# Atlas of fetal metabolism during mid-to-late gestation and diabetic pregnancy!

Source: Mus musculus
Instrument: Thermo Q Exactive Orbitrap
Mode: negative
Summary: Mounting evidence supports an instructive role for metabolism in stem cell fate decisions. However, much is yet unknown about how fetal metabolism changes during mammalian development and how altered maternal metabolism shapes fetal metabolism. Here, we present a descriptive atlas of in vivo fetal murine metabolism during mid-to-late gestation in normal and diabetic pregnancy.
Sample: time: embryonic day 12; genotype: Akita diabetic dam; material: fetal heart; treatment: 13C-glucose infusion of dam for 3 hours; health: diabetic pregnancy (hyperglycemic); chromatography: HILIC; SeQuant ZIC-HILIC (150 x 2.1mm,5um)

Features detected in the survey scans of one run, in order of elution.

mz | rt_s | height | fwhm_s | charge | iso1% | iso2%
260.9789 | 390 | 9.2e4 | 20 | - | - | -
80.9152 | 390 | 7.8e4 | 29 | - | - | -
78.9172 | 390 | 7.4e4 | 29 | - | - | -
206.0080 | 390 | 6.1e4 | 70 | - | - | -
194.9838 | 390 | 3.6e4 | 16 | - | - | -
184.9680 | 390 | 3.4e4 | 137 | - | - | -
178.0705 | 390 | 3.3e4 | 32 | - | - | -
194.0938 | 390 | 3.3e4 | 13 | - | - | -
96.9570 | 390 | 2.8e4 | 16 | - | - | -
185.0746 | 390 | 2.5e4 | 19 | - | - | -
226.0375 | 390 | 1.9e4 | 13 | - | - | -
218.0414 | 393 | 1.9e5 | 63 | - | - | -
272.0530 | 393 | 1.8e5 | 23 | - | - | -
320.0906 | 393 | 1.6e5 | 19 | 1 | 11 | -
282.1179 | 393 | 9.8e4 | 26 | - | - | -
258.9811 | 393 | 9.5e4 | 20 | - | - | -
196.0634 | 393 | 8.2e4 | 29 | - | - | -
254.0319 | 393 | 6.4e4 | 13 | - | - | -
220.0385 | 393 | 6.2e4 | 60 | - | - | -
274.0502 | 393 | 6.1e4 | 19 | - | - | -
411.0805 | 393 | 5.8e4 | 20 | - | - | -
303.0004 | 393 | 5.4e4 | 23 | - | - | -
256.0291 | 393 | 5.0e4 | 13 | - | - | -
211.0819 | 393 | 3.3e4 | 23 | - | - | -
134.8633 | 393 | 3.1e4 | 35 | - | - | -
265.0010 | 393 | 2.9e4 | 19 | - | - | -
170.0555 | 393 | 2.7e4 | 20 | - | - | -
127.0243 | 393 | 2.5e4 | 13 | - | - | -
74.9603 | 393 | 2.3e4 | 29 | - | - | -
110.9741 | 393 | 2.2e4 | 20 | - | - | -
92.9263 | 396 | 2.0e5 | 22 | - | - | -
94.9234 | 396 | 1.5e5 | 22 | - | - | -
164.8344 | 396 | 1.4e5 | 19 | - | - | -
139.9828 | 396 | 9.1e4 | 29 | - | - | -
218.9393 | 396 | 5.6e4 | 19 | - | - | -
132.8661 | 396 | 5.1e4 | 51 | - | - | -
152.8819 | 396 | 4.8e4 | 16 | - | - | -
99.0069 | 396 | 3.6e4 | 42 | - | - | -
220.9362 | 396 | 3.4e4 | 19 | - | - | -
327.0552 | 396 | 3.3e4 | 13 | - | - | -
